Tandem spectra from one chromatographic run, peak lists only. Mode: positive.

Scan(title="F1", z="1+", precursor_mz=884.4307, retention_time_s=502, mz_array=np.array([395.327, 399.051, 400.054, 427.046, 428.049, 445.056, 446.059, 694.299, 821.363, 838.382, 839.375, 840.379]), intensity_array=np.array([5, 40, 4, 20, 3, 91, 7, 2, 4, 2, 100, 22]))

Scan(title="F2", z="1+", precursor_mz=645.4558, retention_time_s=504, mz_array=np.array([123.042, 123.080, 461.336, 486.367, 502.362, 532.372, 533.375, 615.445, 616.449, 645.456]), intensity_array=np.array([1, 1, 1, 1, 3, 27, 3, 10, 2, 100]))

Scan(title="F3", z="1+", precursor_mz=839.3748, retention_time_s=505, mz_array=np.array([145.097, 395.327, 399.051, 400.054, 401.067, 427.046, 445.056, 446.059, 694.303, 839.376]), intensity_array=np.array([2, 3, 72, 7, 3, 14, 100, 12, 2, 24]))

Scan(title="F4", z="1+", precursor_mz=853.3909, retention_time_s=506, mz_array=np.array([145.097, 395.327, 413.066, 414.069, 415.082, 441.061, 442.065, 459.072, 460.075, 708.318, 853.391]), intensity_array=np.array([2, 3, 69, 7, 3, 14, 2, 100, 12, 2, 25]))

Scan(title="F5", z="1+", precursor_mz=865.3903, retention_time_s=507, mz_array=np.array([145.097, 399.051, 400.054, 401.066, 427.046, 445.056, 446.059, 459.071, 720.319, 865.391]), intensity_array=np.array([2, 62, 6, 3, 12, 100, 9, 2, 2, 25]))

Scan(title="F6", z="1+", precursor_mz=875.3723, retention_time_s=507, mz_array=np.array([177.064, 298.973, 324.988, 336.016, 364.011, 380.031, 390.016, 399.298, 401.314, 417.308, 418.313, 419.053, 419.323, 420.061, 435.320, 437.065, 453.060, 463.043, 464.054, 467.038, 481.054, 482.056, 522.080, 771.338, 875.373]), intensity_array=np.array([1, 1, 1, 1, 2, 1, 1, 1, 7, 11, 2, 2, 1, 1, 1, 1, 2, 1, 1, 1, 32, 4, 1, 1, 100]))

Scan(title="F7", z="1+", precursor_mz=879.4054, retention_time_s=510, mz_array=np.array([123.042, 145.098, 413.067, 413.095, 414.070, 415.083, 441.061, 454.092, 459.072, 460.077, 879.406]), intensity_array=np.array([2, 2, 75, 2, 7, 4, 11, 2, 100, 9, 27]))

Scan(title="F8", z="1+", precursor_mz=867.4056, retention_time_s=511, mz_array=np.array([100.075, 121.101, 123.042, 127.086, 145.097, 183.150, 191.841, 193.913, 322.003, 375.053, 395.327, 399.051, 400.052, 413.067, 427.082, 428.085, 429.097, 441.061, 445.056, 446.061, 455.076, 459.072, 473.088, 474.090, 667.477, 687.974, 722.336, 867.406]), intensity_array=np.array([2, 2, 2, 3, 3, 2, 2, 2, 3, 3, 3, 3, 4, 19, 69, 8, 4, 3, 5, 4, 9, 35, 100, 12, 3, 3, 4, 38]))

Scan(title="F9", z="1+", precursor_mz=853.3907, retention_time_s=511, mz_array=np.array([123.042, 123.080, 145.097, 240.853, 245.800, 399.051, 400.054, 413.067, 414.070, 427.017, 427.045, 441.061, 445.056, 446.059, 459.072, 460.075, 488.161, 665.503, 671.488, 673.449, 853.391]), intensity_array=np.array([7, 7, 5, 4, 4, 52, 5, 77, 6, 5, 15, 13, 88, 9, 100, 13, 4, 5, 4, 4, 55]))

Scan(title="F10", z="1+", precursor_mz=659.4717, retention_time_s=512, mz_array=np.array([101.060, 109.101, 113.060, 123.041, 173.065, 173.861, 184.913, 192.798, 207.982, 235.852, 237.183, 255.120, 267.120, 309.745, 329.157, 449.540, 475.351, 500.377, 516.377, 545.401, 546.388, 547.390, 629.461, 659.472]), intensity_array=np.array([1, 1, 1, 1, 1, 1, 1, 1, 1, 1, 1, 1, 1, 1, 1, 1, 2, 1, 2, 1, 24, 3, 8, 100]))

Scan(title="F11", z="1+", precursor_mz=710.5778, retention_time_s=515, mz_array=np.array([113.060, 123.081, 132.102, 199.180, 200.165, 227.175, 228.178, 245.186, 246.189, 393.347, 421.342, 422.346, 427.291, 438.369, 439.352, 440.357, 496.268, 551.325, 552.330, 552.437, 553.334, 608.394, 609.397, 647.510]), intensity_array=np.array([3, 2, 8, 26, 9, 27, 2, 100, 7, 25, 72, 11, 4, 10, 16, 2, 4, 3, 7, 6, 4, 5, 3, 3]))

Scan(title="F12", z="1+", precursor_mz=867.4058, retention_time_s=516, mz_array=np.array([145.097, 399.051, 400.054, 401.067, 423.357, 427.046, 445.057, 446.059, 722.332, 867.407]), intensity_array=np.array([2, 62, 5, 3, 3, 14, 100, 11, 2, 27]))

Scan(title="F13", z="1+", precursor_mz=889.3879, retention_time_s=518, mz_array=np.array([238.168, 318.221, 364.012, 366.070, 380.031, 406.044, 429.345, 445.340, 450.035, 467.038, 468.041, 709.101, 889.389]), intensity_array=np.array([2, 2, 3, 1, 2, 2, 3, 8, 2, 24, 3, 1, 100]))

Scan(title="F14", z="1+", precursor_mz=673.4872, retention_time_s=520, mz_array=np.array([109.101, 443.361, 489.365, 514.398, 530.391, 542.392, 560.403, 561.406, 643.476, 644.479, 655.475, 673.487]), intensity_array=np.array([1, 1, 2, 1, 2, 1, 23, 3, 9, 2, 1, 100]))

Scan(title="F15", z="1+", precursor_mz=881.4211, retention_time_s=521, mz_array=np.array([339.029, 413.066, 414.069, 415.081, 441.061, 459.072, 460.074, 736.348, 881.422]), intensity_array=np.array([2, 65, 5, 2, 14, 100, 9, 3, 29]))

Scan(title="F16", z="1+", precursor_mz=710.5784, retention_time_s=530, mz_array=np.array([132.102, 199.180, 200.165, 227.175, 245.186, 246.189, 358.270, 403.367, 421.379, 422.382, 427.292, 449.373, 450.377, 466.400, 467.382, 534.461, 552.331, 562.457, 580.469, 665.555]), intensity_array=np.array([9, 22, 6, 26, 100, 5, 2, 2, 23, 3, 3, 70, 11, 8, 9, 3, 2, 3, 4, 2]))

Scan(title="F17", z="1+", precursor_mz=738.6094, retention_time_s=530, mz_array=np.array([132.102, 199.180, 200.164, 227.175, 245.186, 246.190, 358.270, 421.379, 422.382, 427.292, 449.373, 449.405, 450.377, 466.400, 467.383, 534.462, 562.459, 580.468, 665.557]), intensity_array=np.array([8, 22, 8, 27, 100, 5, 2, 20, 4, 4, 66, 2, 11, 7, 10, 3, 2, 7, 3]))

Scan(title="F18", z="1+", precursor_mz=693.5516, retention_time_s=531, mz_array=np.array([132.102, 199.180, 200.164, 200.184, 227.175, 228.178, 245.186, 246.189, 313.249, 314.207, 336.290, 403.368, 421.379, 422.382, 427.290, 449.373, 450.377, 466.399, 467.381]), intensity_array=np.array([12, 43, 10, 4, 24, 2, 100, 6, 3, 3, 4, 3, 48, 7, 2, 61, 12, 7, 5]))

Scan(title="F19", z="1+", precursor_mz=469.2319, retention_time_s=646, mz_array=np.array([121.062, 123.042, 125.021, 128.953, 132.987, 137.057, 156.964, 158.964, 163.073, 177.088, 179.068, 181.083, 183.062, 193.082, 195.099, 209.078, 211.094, 221.114, 223.094, 225.073, 226.951, 237.109, 239.088, 251.125, 253.104, 255.120, 267.120, 279.119, 281.099, 281.136, 295.152, 323.145, 401.213, 437.204, 438.208, 469.230]), intensity_array=np.array([3, 16, 3, 3, 3, 8, 10, 7, 4, 3, 3, 4, 3, 4, 6, 9, 3, 4, 10, 3, 4, 5, 3, 3, 3, 5, 3, 4, 3, 4, 3, 2, 3, 49, 7, 100]))

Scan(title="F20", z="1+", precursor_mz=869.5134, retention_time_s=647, mz_array=np.array([158.964, 226.951, 240.967, 242.926, 256.941, 268.980, 286.990, 287.994, 305.000, 328.017, 362.926, 437.204, 593.550, 869.512]), intensity_array=np.array([3, 11, 7, 2, 3, 2, 100, 2, 4, 5, 2, 2, 3, 32]))

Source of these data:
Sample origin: Streptomyces sp.
MS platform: Q Exactive
Preparation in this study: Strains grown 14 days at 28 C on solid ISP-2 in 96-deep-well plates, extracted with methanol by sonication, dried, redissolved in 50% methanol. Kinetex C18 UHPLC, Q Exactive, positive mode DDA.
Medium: ISP-2 agar
Extract: methanol
Material: culture extract
Method: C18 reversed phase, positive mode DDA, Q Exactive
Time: 14 days
Project: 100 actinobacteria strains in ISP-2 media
